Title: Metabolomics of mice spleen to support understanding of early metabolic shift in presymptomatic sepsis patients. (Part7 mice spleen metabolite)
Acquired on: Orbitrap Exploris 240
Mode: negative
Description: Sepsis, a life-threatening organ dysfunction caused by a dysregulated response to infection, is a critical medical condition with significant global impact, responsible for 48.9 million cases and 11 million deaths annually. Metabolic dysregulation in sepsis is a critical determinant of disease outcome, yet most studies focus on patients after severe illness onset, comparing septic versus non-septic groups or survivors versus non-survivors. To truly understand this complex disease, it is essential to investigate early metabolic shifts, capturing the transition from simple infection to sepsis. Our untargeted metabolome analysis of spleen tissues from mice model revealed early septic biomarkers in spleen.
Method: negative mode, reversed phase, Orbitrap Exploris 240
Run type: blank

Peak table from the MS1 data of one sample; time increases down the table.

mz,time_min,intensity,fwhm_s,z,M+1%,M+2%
335.881,10.91,2.4e4,8,-,-,-
204.974,10.92,3.6e4,14,-,-,-
678.797,10.92,2.9e4,11,-,-,-
191.937,10.92,2.8e4,16,-,-,-
159.887,10.92,2.6e4,5,-,-,-
114.949,10.93,3.7e4,10,-,-,-
147.942,10.93,3.4e4,9,-,-,-
238.858,10.93,3.2e4,7,-,-,-
385.163,10.95,5.4e4,5,-,-,-
601.363,10.95,4.8e4,4,-,-,-
225.799,10.95,4.6e4,8,-,-,-
235.827,10.95,3.7e4,7,-,-,-
162.933,10.95,3.7e4,30,-,-,-
297.925,10.95,3.6e4,36,-,-,-
306.924,10.95,3.2e4,6,-,-,-
608.736,10.95,2.7e4,14,-,-,-
747.692,10.96,5.5e4,141,-,-,-
579.814,10.96,3.4e4,4,-,-,-
188.888,10.96,3.4e4,16,-,-,-
172.894,10.96,2.6e4,6,-,-,-
256.867,10.97,4.4e4,57,-,-,-
488.808,10.97,2.7e4,3,-,-,-
358.841,10.98,5.2e4,49,-,-,-
344.864,10.98,3.4e4,13,-,-,-
557.813,10.98,3.3e4,9,-,-,-
141.936,10.98,3.0e4,6,-,-,-
214.926,10.98,2.8e4,5,-,-,-
728.811,10.98,2.3e4,7,-,-,-
102.934,10.99,9.0e4,11,-,-,-
228.897,10.99,4.4e4,22,-,-,-
463.890,10.99,3.8e4,12,-,-,-
308.864,10.99,3.7e4,12,-,-,-
221.842,10.99,3.6e4,5,-,-,-
320.833,10.99,3.5e4,7,-,-,-
174.961,10.99,2.9e4,11,-,-,-
184.890,11.00,3.9e4,35,-,-,-
154.974,11.00,3.3e4,11,-,-,-
262.858,11.00,3.2e4,6,-,-,-
199.887,11.01,3.8e4,46,-,-,-
539.825,11.01,3.2e4,9,-,-,-
230.905,11.01,3.0e4,7,-,-,-
143.914,11.01,3.0e4,3,-,-,-
210.916,11.01,2.4e4,5,-,-,-
328.891,11.01,2.4e4,5,-,-,-
350.858,11.01,2.3e4,6,-,-,-
271.228,11.02,4.3e4,4,-,-,-
417.849,11.02,3.4e4,5,-,-,-
146.942,11.02,2.5e4,5,-,-,-
624.755,11.03,4.4e4,47,-,-,-
394.817,11.03,3.4e4,21,-,-,-
624.707,11.03,3.4e4,5,-,-,-
343.893,11.03,2.8e4,6,-,-,-
482.811,11.03,2.6e4,21,-,-,-
261.881,11.03,2.4e4,4,-,-,-
251.914,11.04,4.3e4,5,-,-,-
155.897,11.04,4.3e4,32,-,-,-
611.718,11.04,3.5e4,22,-,-,-
621.766,11.04,3.0e4,8,-,-,-
319.890,11.05,3.6e4,32,-,-,-
483.792,11.05,3.2e4,7,-,-,-
233.890,11.07,4.0e4,45,-,-,-
557.871,11.07,3.3e4,20,-,-,-
535.807,11.07,3.2e4,26,-,-,-
398.887,11.08,3.7e4,15,-,-,-
306.924,11.08,3.4e4,18,-,-,-
372.901,11.08,3.4e4,12,-,-,-
367.877,11.08,3.1e4,9,-,-,-
669.749,11.08,3.1e4,6,-,-,-
128.871,11.08,3.0e4,12,-,-,-
602.764,11.08,2.8e4,11,-,-,-
488.778,11.08,2.7e4,11,-,-,-
722.793,11.08,2.7e4,4,-,-,-
102.934,11.09,7.3e4,12,-,-,-
518.831,11.09,4.2e4,48,-,-,-
860.677,11.09,3.3e4,8,-,-,-
159.947,11.09,3.2e4,5,-,-,-
321.889,11.09,2.9e4,5,-,-,-
230.905,11.09,2.8e4,3,-,-,-
186.853,11.09,2.6e4,7,-,-,-
404.954,11.09,2.3e4,7,-,-,-
538.801,11.10,3.2e4,20,-,-,-
159.887,11.10,3.1e4,10,-,-,-
201.867,11.11,5.3e4,36,-,-,-
142.929,11.11,4.7e4,9,-,-,-
165.894,11.11,4.7e4,37,-,-,-
284.878,11.11,4.1e4,16,-,-,-
86.947,11.11,4.1e4,14,-,-,-
384.874,11.11,4.0e4,26,-,-,-
197.924,11.11,3.7e4,5,-,-,-
117.000,11.11,3.4e4,7,-,-,-
500.785,11.11,3.4e4,8,-,-,-
176.949,11.11,3.0e4,9,-,-,-
355.849,11.11,2.7e4,7,-,-,-
594.838,11.11,2.6e4,10,-,-,-
673.742,11.12,5.2e4,69,-,-,-
597.789,11.12,3.2e4,10,-,-,-
530.792,11.12,2.2e4,6,-,-,-
305.870,11.13,3.9e4,56,-,-,-
426.103,11.13,3.6e4,14,-,-,-
433.872,11.13,2.3e4,8,-,-,-
619.767,11.14,5.3e4,20,-,-,-
172.893,11.14,4.4e4,13,-,-,-
397.138,11.14,4.2e4,11,-,-,-
437.814,11.14,3.1e4,15,-,-,-
132.960,11.14,2.8e4,8,-,-,-
274.960,11.15,4.6e4,51,-,-,-
324.908,11.15,3.7e4,27,-,-,-
178.961,11.15,3.3e4,7,-,-,-
466.795,11.15,3.2e4,5,-,-,-
657.718,11.15,2.9e4,9,-,-,-
679.705,11.16,4.1e4,36,-,-,-
325.906,11.16,3.8e4,5,-,-,-
173.876,11.16,3.5e4,10,-,-,-
261.881,11.16,3.0e4,18,-,-,-
756.741,11.16,3.0e4,7,-,-,-
336.846,11.16,2.9e4,7,-,-,-
588.819,11.16,2.7e4,4,-,-,-
314.848,11.16,2.6e4,4,-,-,-
147.939,11.18,3.9e4,44,-,-,-
450.842,11.18,3.1e4,11,-,-,-
544.819,11.19,4.5e4,12,-,-,-
186.934,11.19,3.8e4,12,-,-,-
238.858,11.19,3.5e4,17,-,-,-
414.851,11.19,3.2e4,19,-,-,-
170.833,11.19,3.1e4,14,-,-,-
385.164,11.19,2.7e4,3,-,-,-
517.779,11.20,3.9e4,37,-,-,-
507.876,11.20,3.7e4,54,-,-,-
134.988,11.20,3.0e4,5,-,-,-
285.853,11.21,3.4e4,32,-,-,-
256.921,11.21,2.7e4,6,-,-,-
744.784,11.21,2.7e4,5,-,-,-
271.874,11.22,4.9e4,51,-,-,-
266.896,11.22,4.2e4,124,-,-,-
539.825,11.22,3.6e4,15,-,-,-
606.787,11.22,2.7e4,3,-,-,-
538.826,11.22,2.6e4,9,-,-,-
561.866,11.22,2.6e4,6,-,-,-
260.981,11.22,2.5e4,5,-,-,-
388.889,11.22,2.3e4,11,-,-,-
102.934,11.23,8.6e4,9,-,-,-
672.780,11.23,4.3e4,69,-,-,-
617.768,11.23,4.0e4,9,-,-,-
262.858,11.23,3.4e4,10,-,-,-
343.893,11.23,3.1e4,5,-,-,-
147.935,11.23,2.8e4,11,-,-,-
284.878,11.24,2.9e4,7,-,-,-
690.751,11.24,2.7e4,7,-,-,-
403.849,11.24,2.2e4,5,-,-,-
624.707,11.25,4.2e4,5,-,-,-
251.915,11.25,3.5e4,22,-,-,-
246.908,11.25,3.4e4,8,-,-,-
550.800,11.25,3.4e4,32,-,-,-
83.931,11.26,5.2e4,91,-,-,-
171.947,11.26,5.1e4,9,-,-,-
142.929,11.26,4.7e4,11,-,-,-
557.814,11.26,2.7e4,10,-,-,-
369.878,11.26,2.7e4,9,-,-,-
136.892,11.26,2.7e4,6,-,-,-
541.823,11.27,4.4e4,16,-,-,-
530.792,11.27,4.0e4,9,-,-,-
199.887,11.27,3.1e4,13,-,-,-
276.896,11.27,3.0e4,9,-,-,-
130.984,11.27,2.7e4,5,-,-,-
190.923,11.29,3.3e4,9,-,-,-
355.849,11.30,3.3e4,7,-,-,-
327.906,11.30,3.3e4,29,-,-,-
363.882,11.30,2.3e4,6,-,-,-
519.778,11.31,3.8e4,55,-,-,-
455.786,11.31,3.4e4,8,-,-,-
181.907,11.31,3.3e4,18,-,-,-
293.178,11.31,3.0e4,16,-,-,-
102.957,11.31,2.8e4,5,-,-,-
573.789,11.32,4.2e4,56,-,-,-
231.871,11.32,3.8e4,39,-,-,-
344.864,11.32,3.2e4,18,-,-,-
450.843,11.32,3.1e4,5,-,-,-
728.811,11.33,2.4e4,11,-,-,-
594.838,11.34,3.6e4,22,-,-,-
527.808,11.34,2.9e4,14,-,-,-
592.762,11.35,3.2e4,7,-,-,-
123.911,11.35,3.2e4,8,-,-,-
186.853,11.35,3.1e4,7,-,-,-
155.897,11.35,2.5e4,7,-,-,-
318.872,11.35,2.3e4,5,-,-,-
357.922,11.36,4.2e4,53,-,-,-
535.807,11.36,3.6e4,10,-,-,-
417.849,11.36,3.3e4,18,-,-,-
482.811,11.36,2.4e4,5,-,-,-
318.798,11.37,3.7e4,24,-,-,-
191.946,11.37,3.2e4,12,-,-,-
147.942,11.37,2.6e4,4,-,-,-
756.741,11.37,2.5e4,11,-,-,-
538.801,11.38,4.3e4,13,-,-,-
328.891,11.38,2.9e4,14,-,-,-
342.825,11.38,2.6e4,12,-,-,-
624.707,11.39,4.5e4,52,-,-,-
778.711,11.39,3.7e4,22,-,-,-
187.873,11.39,3.4e4,16,-,-,-
182.902,11.39,3.3e4,22,-,-,-
